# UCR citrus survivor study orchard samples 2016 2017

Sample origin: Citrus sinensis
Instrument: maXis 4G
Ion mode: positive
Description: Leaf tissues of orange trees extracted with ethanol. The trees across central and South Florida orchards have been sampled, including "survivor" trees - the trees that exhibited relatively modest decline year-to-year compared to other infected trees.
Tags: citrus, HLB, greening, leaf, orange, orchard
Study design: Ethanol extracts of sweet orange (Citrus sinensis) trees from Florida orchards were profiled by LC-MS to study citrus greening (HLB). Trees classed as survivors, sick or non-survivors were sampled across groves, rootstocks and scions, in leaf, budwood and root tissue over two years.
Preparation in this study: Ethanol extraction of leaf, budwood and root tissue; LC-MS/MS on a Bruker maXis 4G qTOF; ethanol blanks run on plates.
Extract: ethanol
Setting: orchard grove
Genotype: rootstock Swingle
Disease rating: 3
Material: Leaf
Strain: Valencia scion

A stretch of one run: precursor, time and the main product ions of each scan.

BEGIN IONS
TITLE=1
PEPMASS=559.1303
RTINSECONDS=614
85.0995 54
98.8834 94
142.0285 87
214.0849 44
223.0609 61
228.8965 51
306.9449 72
313.2787 68
324.0250 47
354.8491 75
359.2548 61
360.8493 59
368.2612 65
369.1937 54
374.0951 96
382.9196 42
393.2173 47
395.0816 54
409.2261 63
435.8419 63
437.0870 49
445.7616 47
448.8018 65
449.1689 47
451.3090 51
451.4856 54
455.1801 49
465.3394 70
494.0834 63
515.2129 59
535.1674 49
538.1542 61
540.8130 65
547.8012 61
553.3480 49
559.1321 999
END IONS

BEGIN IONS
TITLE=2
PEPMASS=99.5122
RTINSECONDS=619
96.9882 54
97.0089 999
97.5212 166
99.5122 203
END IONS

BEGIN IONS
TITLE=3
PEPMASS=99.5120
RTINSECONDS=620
88.0043 945
97.0097 999
98.0047 464
END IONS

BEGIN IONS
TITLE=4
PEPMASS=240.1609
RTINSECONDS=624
81.0650 45
83.0827 32
85.1030 23
93.0218 53
95.0880 47
97.1022 85
118.9982 41
121.0676 30
123.0428 34
131.0006 503
149.0123 745
159.0413 41
167.0222 496
168.0349 47
171.1749 43
176.9587 43
185.0321 34
188.8970 51
198.2176 51
208.1405 39
217.1411 394
217.8339 66
219.7748 51
220.1553 56
223.2081 38
223.2445 71
226.1168 41
226.1513 999
227.2506 30
END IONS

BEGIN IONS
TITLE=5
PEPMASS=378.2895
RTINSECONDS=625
95.0854 24
109.0983 13
112.0282 53
117.9947 16
121.0342 21
149.0110 48
165.1671 16
167.0223 28
181.0533 13
223.0205 37
223.0487 105
245.1573 87
254.0960 15
267.2679 27
268.2838 15
273.0705 19
276.0881 13
285.2791 31
323.2271 43
341.2355 117
341.3041 132
341.4050 16
342.2458 31
342.3153 18
343.3259 15
346.1291 28
352.7992 15
359.2493 250
359.3120 57
360.2488 42
360.3303 14
365.2953 14
374.0207 15
376.1466 15
378.2905 999
END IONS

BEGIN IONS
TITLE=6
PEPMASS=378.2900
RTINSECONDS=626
81.0721 27
85.0992 48
95.0876 29
97.1011 23
109.1008 37
112.0266 104
123.1140 69
131.0001 46
167.0244 46
172.0334 25
185.0336 40
203.0641 30
217.2047 26
223.0491 101
232.1712 32
245.1584 58
249.2606 28
258.0889 39
267.2701 72
317.0387 24
321.8089 24
322.2365 29
323.1462 25
323.1888 30
323.2182 32
341.2335 134
341.3061 62
342.3081 65
359.2462 256
359.3172 97
360.2484 41
360.3068 24
361.2553 38
366.8010 27
368.2332 26
378.2874 999
END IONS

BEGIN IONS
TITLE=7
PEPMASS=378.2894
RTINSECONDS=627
81.0555 86
95.0867 53
123.1153 79
149.0116 171
165.1666 109
167.0301 59
223.0501 162
224.0523 79
244.8857 66
259.0912 40
259.1305 86
265.0635 102
266.1057 119
267.2704 145
268.2679 53
272.1066 69
281.0868 63
306.9166 46
308.9107 53
310.8324 82
313.1415 119
317.2050 59
336.8920 59
341.3120 185
345.1641 86
345.2343 56
346.1229 76
348.7236 96
354.9158 43
355.1216 82
355.9510 49
359.2551 152
359.3255 82
366.1098 46
376.1240 66
378.2903 999
END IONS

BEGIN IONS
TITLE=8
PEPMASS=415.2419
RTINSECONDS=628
80.9472 51
83.0854 55
95.0895 51
127.0401 71
135.1135 85
158.9969 79
177.0053 162
191.0202 59
203.0299 59
212.0968 55
217.0747 59
231.1129 53
237.0221 91
259.1432 57
260.1996 53
277.2195 87
278.2100 71
317.1771 176
321.1527 53
325.6960 55
333.1691 71
335.1880 206
349.1690 156
359.1903 69
359.8776 59
368.2891 57
371.1982 77
374.8735 53
393.7186 69
394.7257 67
402.0704 57
406.1777 59
406.2387 999
406.7348 139
407.7482 55
409.2228 53
END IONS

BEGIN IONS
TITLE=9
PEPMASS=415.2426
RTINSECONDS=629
103.0377 44
119.0150 45
121.0959 62
146.1107 45
150.1343 44
158.9912 63
163.1205 49
163.1404 51
176.0807 44
177.0021 55
185.0973 55
201.0097 45
217.1618 44
237.0307 62
259.2058 198
277.1320 59
307.9657 76
311.0582 47
317.1747 210
331.1094 59
333.1746 282
335.1902 254
337.1614 45
349.1722 78
351.1783 58
356.1825 55
370.1883 49
373.2137 78
385.2171 62
395.6910 45
406.1676 63
406.2336 999
406.7362 413
407.2413 87
407.7421 71
410.1766 48
END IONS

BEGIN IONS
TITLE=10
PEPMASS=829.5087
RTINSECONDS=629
135.1134 38
199.1337 35
201.0295 40
202.0793 58
203.0474 69
233.0736 38
241.0493 36
264.0224 44
335.2560 46
391.3702 44
413.2192 50
465.2162 160
502.1265 38
507.4092 86
511.9915 49
519.2930 139
520.3046 56
551.2839 70
583.9445 41
591.3164 43
612.4734 80
616.2424 41
652.8879 46
668.5092 50
713.4213 35
743.2886 36
743.4308 768
744.4436 323
745.4355 70
784.4707 69
811.4916 179
824.7487 38
825.9608 85
827.4913 81
827.9627 51
829.5076 999
END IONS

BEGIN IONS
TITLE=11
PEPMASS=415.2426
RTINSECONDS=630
109.0668 59
119.0842 65
121.0998 96
152.9838 70
158.9958 55
161.0618 70
167.0145 49
195.0140 78
195.0687 49
247.0988 59
248.1135 55
254.1657 68
270.1182 93
276.1304 54
287.1366 49
291.8380 47
300.8941 49
317.1774 297
318.1787 83
333.1756 205
334.2153 51
335.1890 272
336.1903 108
351.2150 51
353.2011 68
364.8429 51
365.7845 59
372.3412 54
378.2097 65
392.2193 93
406.2383 999
406.7386 401
407.2399 130
407.7411 148
411.2021 47
415.2444 117
END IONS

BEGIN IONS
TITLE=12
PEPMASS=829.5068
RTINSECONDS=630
209.1493 48
243.1622 42
259.2014 70
269.1154 56
269.1721 48
301.0869 44
313.2719 50
316.8629 52
342.8988 53
350.2412 72
413.2515 61
416.2658 44
450.9978 53
462.9164 44
465.2178 77
507.3844 55
519.2899 133
533.2694 42
581.4045 59
612.4799 53
630.4869 69
653.6699 56
661.3507 58
731.4244 48
743.3218 78
743.4350 999
744.4410 385
745.4354 111
811.4868 91
812.5207 69
812.5935 59
817.4904 45
825.4296 61
827.5053 135
827.8351 52
829.5081 727
END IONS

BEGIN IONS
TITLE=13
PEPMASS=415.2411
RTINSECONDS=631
83.0222 39
107.0817 42
116.9841 71
119.0862 69
124.9911 39
127.0362 48
131.0019 62
177.0091 59
231.1112 41
238.0339 41
257.1083 85
261.2220 41
271.1350 50
278.8900 39
281.1371 41
293.0444 42
317.1747 184
331.9647 45
333.1871 187
335.1851 229
336.1948 57
338.8621 48
343.1991 39
344.2859 38
350.9362 45
351.9312 54
352.1892 45
363.1716 38
373.2169 131
380.1986 47
394.1673 39
406.2368 999
406.7396 346
407.2428 60
407.7303 66
407.7611 65
END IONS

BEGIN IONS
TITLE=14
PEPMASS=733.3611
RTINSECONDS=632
85.1008 31
235.0995 29
251.1531 26
273.8322 36
359.8571 28
414.1912 41
447.2214 49
463.2049 32
472.1607 26
475.2107 182
476.2179 85
477.2228 27
489.2449 26
493.3911 32
503.2139 26
534.2232 39
535.2347 134
536.2308 80
549.2504 35
567.2166 36
575.2659 37
576.2668 39
577.2805 59
604.2629 31
605.3152 33
621.2653 56
635.2781 58
635.3496 27
635.9554 30
636.1194 53
636.2924 999
637.3022 363
638.2966 100
639.3123 42
675.9528 31
733.3594 30
END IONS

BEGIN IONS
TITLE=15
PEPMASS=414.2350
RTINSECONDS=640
82.0191 54
99.9802 61
121.0980 74
127.0720 96
147.1181 80
151.0801 74
156.8956 77
175.1115 77
177.0445 54
201.1700 74
204.2232 77
206.0426 70
275.0997 102
302.1588 70
320.8975 90
331.1583 77
331.2169 128
332.1567 80
335.1903 67
335.8366 67
338.3186 70
348.8174 64
349.1713 147
350.2255 86
350.8279 48
353.8345 96
365.3330 67
367.1782 135
368.9779 77
371.0161 70
377.3747 54
381.9538 83
389.8586 102
392.2668 61
412.2285 93
414.2383 999
END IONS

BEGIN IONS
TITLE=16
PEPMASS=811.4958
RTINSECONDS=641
127.0351 31
131.0863 36
171.8955 41
178.0223 28
179.1311 32
208.1123 54
243.0626 26
276.2064 34
315.1932 47
328.3136 38
335.2573 46
336.2564 26
365.2305 36
385.8042 35
408.3224 31
465.1728 34
466.2144 29
489.3148 32
497.3476 38
515.1243 25
519.2919 44
521.3974 37
533.2078 32
533.2781 102
534.2760 26
586.8657 34
602.6564 28
627.4620 59
643.7272 30
650.5186 26
711.9521 30
730.5284 29
797.4020 30
807.5334 105
808.5466 108
811.4972 999
END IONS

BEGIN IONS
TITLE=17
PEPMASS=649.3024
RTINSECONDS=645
95.0826 29
225.0303 30
252.0255 41
266.8318 36
308.8954 32
335.8192 30
396.7759 27
403.2100 30
428.8373 45
442.8048 33
446.2068 45
447.2314 72
460.1742 32
470.8348 29
474.1046 44
474.2019 76
475.2050 34
476.2449 34
496.7425 33
514.7236 33
525.3156 49
530.2358 29
530.9044 28
532.2036 29
547.2662 61
550.2759 44
561.8039 28
575.0525 36
575.2057 46
575.2691 132
576.2700 90
601.8075 32
621.3049 55
646.9611 35
647.4131 28
649.3036 999
END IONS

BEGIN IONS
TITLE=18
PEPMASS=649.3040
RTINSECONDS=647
147.1050 81
164.1549 65
233.0765 57
339.8766 63
341.2287 65
347.1681 68
392.7829 50
395.8530 63
405.2067 55
412.8200 52
413.9112 50
429.8287 60
431.1883 83
439.8596 57
446.1711 63
449.2351 50
454.7931 78
480.7042 78
488.2202 110
505.2195 89
520.8264 52
521.4376 102
539.6352 78
547.2607 57
548.2967 63
559.1009 63
575.2723 50
577.2827 97
578.6829 52
581.9639 57
587.1602 63
610.0232 57
614.6313 68
621.3096 65
621.7006 50
649.3007 999
END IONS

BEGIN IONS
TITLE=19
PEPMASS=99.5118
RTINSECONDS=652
74.9347 126
79.0226 207
80.9307 77
88.0017 126
96.0058 108
97.0089 999
END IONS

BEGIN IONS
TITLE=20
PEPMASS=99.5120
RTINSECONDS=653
88.0021 413
90.5058 178
97.0111 706
97.5111 172
99.5089 999
END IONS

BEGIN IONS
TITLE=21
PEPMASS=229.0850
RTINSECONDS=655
118.9675 122
119.9706 46
128.0578 57
131.0866 95
142.9893 117
153.0680 84
159.0484 87
160.0513 71
170.0715 63
172.0526 63
175.0372 291
181.9772 49
184.8881 41
185.0576 101
186.0671 57
187.0429 128
194.1183 73
199.0372 46
201.0507 57
211.0784 106
213.0603 68
214.0666 73
215.0698 49
223.0112 46
224.9539 60
229.0884 999
END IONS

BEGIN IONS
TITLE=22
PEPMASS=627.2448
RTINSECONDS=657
254.1433 201
311.2036 239
337.2714 246
365.1504 276
366.2753 209
369.2444 216
418.8470 291
451.0677 231
451.1299 261
454.2223 231
460.2299 253
462.2198 194
465.3250 328
480.1941 186
488.2229 246
493.9104 186
494.1860 350
494.2219 239
495.1830 246
496.1831 246
511.8307 253
512.1939 194
524.3073 209
535.2730 276
539.1852 380
541.1738 298
552.1920 216
566.6112 239
567.2150 999
568.2231 246
570.2169 291
576.6747 246
577.1054 216
588.1677 209
603.0314 239
607.4938 261
END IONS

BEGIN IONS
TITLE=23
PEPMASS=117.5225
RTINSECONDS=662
76.9336 999
77.9222 762
99.9471 736
END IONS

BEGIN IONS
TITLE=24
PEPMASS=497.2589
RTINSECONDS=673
81.0690 127
91.0411 121
95.0836 189
109.0993 107
120.0955 110
133.0982 146
135.1159 220
142.9978 217
145.0426 107
155.0010 172
157.0005 113
161.1337 149
166.9934 186
169.0140 163
173.1286 127
189.0103 377
191.0029 101
194.0209 107
199.0026 144
223.0277 118
243.0475 110
261.2201 183
265.0782 127
279.0879 118
282.0718 152
332.1523 428
333.1569 113
335.1512 999
335.2563 456
336.1569 310
336.2654 115
337.1450 484
415.2284 158
437.0695 104
494.7701 183
495.7525 169
END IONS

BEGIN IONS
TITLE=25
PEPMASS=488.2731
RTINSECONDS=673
75.0423 29
79.0541 24
85.0256 32
95.0876 30
99.0417 25
107.0838 26
123.1048 28
127.0399 43
153.0915 51
174.1352 25
175.0447 27
180.1484 26
189.0093 38
191.9804 25
195.0212 29
220.0159 28
228.0562 31
229.1379 32
237.0352 27
237.0721 25
277.0608 30
279.0398 32
317.1786 385
318.1780 56
325.1756 25
335.1404 26
335.1897 416
335.2595 131
336.1931 64
349.1581 70
349.6633 76
350.1671 25
353.2000 40
373.1956 25
485.3585 27
488.2711 999
END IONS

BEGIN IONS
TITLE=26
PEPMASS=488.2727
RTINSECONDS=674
85.0982 31
91.0361 35
97.0273 39
99.0392 35
127.0318 44
145.0496 56
148.9899 39
158.9942 39
174.0827 32
177.0007 34
203.0297 38
249.0804 41
254.1323 35
259.0898 44
261.0246 32
261.1784 44
267.1260 32
277.1072 31
279.0309 63
314.8015 41
317.1787 420
318.1761 52
321.0533 42
321.1277 39
324.1605 35
335.1886 376
335.2602 115
336.1919 97
338.1879 36
350.1802 34
358.1694 74
358.2070 31
365.2728 46
413.8724 32
486.6989 34
488.2722 999
END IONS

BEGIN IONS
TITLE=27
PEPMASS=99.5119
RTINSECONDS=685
78.9977 150
88.0013 358
96.9038 92
97.0079 999
97.0471 98
98.0067 92
END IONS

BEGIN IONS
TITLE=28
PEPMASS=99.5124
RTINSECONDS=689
74.9314 254
87.9866 474
88.0027 305
97.0097 999
97.0882 186
97.9879 677
98.0050 457
END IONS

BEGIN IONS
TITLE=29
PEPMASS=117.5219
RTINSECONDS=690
76.9311 999
END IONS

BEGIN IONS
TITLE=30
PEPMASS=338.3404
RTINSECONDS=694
80.9501 178
135.1181 95
138.9706 210
151.1472 108
162.9054 248
173.0213 159
212.1953 108
229.1120 114
240.2319 108
281.1017 185
284.2910 127
303.2998 134
313.8866 121
313.9490 242
331.8788 76
332.8799 159
336.3281 108
338.3369 999
END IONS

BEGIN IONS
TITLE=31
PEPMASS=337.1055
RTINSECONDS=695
188.9081 53
220.8715 53
229.1018 122
230.9346 81
251.1558 63
280.8771 97
288.8365 75
314.8853 69
326.9224 69
329.8942 53
331.9731 56
335.2172 66
337.1049 999
END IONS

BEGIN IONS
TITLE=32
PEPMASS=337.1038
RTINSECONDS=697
95.0890 127
117.9590 82
170.8734 91
190.9014 77
200.8573 118
217.9944 168
221.8855 95
254.2396 100
268.2666 82
290.8868 73
308.8668 59
310.8700 91
311.8725 104
321.3152 73
335.1059 54
337.1019 999
END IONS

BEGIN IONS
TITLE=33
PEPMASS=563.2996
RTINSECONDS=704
90.9770 36
123.0805 57
157.0625 44
162.9021 40
196.9952 48
243.1774 32
247.8856 34
277.8614 42
300.8851 48
343.1744 55
352.0490 34
355.2840 36
390.1835 42
405.2164 34
419.2224 38
422.2359 38
433.2047 107
434.2395 94
435.2549 78
447.2236 46
463.2505 36
474.2540 86
490.2426 42
500.6651 46
506.7523 46
507.2674 38
520.2587 48
527.8810 48
529.6879 42
531.4346 42
535.2757 126
536.3198 48
560.2607 36
560.3105 46
561.3429 48
563.3008 999
END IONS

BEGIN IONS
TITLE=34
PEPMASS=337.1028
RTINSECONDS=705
79.0531 95
90.9787 133
107.0314 124
109.0974 114
126.1285 86
170.9061 143
180.8772 124
189.0968 100
251.0608 57
266.8508 71
267.0921 124
270.8231 86
280.8430 119
296.3377 257
301.1809 114
310.1115 166
311.8923 86
317.1849 109
318.2129 95
331.2159 67
331.8805 157
337.1038 999
END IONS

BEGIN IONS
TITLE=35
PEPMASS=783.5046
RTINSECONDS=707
95.0832 24
117.0905 22
123.9540 22
136.9307 25
161.0680 19
173.1340 24
191.9011 19
204.1523 31
217.0036 22
247.2087 28
280.6960 36
281.0724 21
322.2410 22
335.2639 22
339.1979 21
412.7810 23
430.7416 20
505.2704 43
507.2963 35
519.2789 26
520.1217 24
520.2894 24
522.5180 27
559.4070 22
576.6965 20
577.5078 24
601.4631 20
636.7247 22
643.5225 41
644.5446 24
658.3554 20
694.7675 22
734.5090 20
750.5588 22
780.9490 22
783.5020 999
END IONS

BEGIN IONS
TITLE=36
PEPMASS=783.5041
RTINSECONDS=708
132.0904 43
135.1194 28
145.0466 34
165.1114 31
174.1188 33
175.1469 30
178.9404 27
184.0675 34
189.0008 38
198.1132 54
252.0609 31
252.8360 33
258.0357 34
261.2312 45
286.8214 30
303.2625 31
313.2838 34
335.2615 30
336.2290 28
338.1720 28
390.2395 38
390.3004 34
505.2915 110
506.2714 28
519.2956 69
556.7260 46
587.1382 35
602.4597 31
604.8175 28
643.4224 65
672.4633 42
756.6884 38
767.9738 28
780.5132 34
781.0006 31
783.5029 999
END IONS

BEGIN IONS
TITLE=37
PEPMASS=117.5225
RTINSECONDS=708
93.9482 999
END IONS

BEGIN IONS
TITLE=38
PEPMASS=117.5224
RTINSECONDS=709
76.9307 456
94.9441 999
104.9403 521
116.0215 825
END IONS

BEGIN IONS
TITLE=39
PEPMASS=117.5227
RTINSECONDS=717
75.9252 999
END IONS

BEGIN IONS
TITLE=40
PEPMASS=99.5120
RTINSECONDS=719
88.0029 87
97.0085 999
98.0067 291
99.5108 315
END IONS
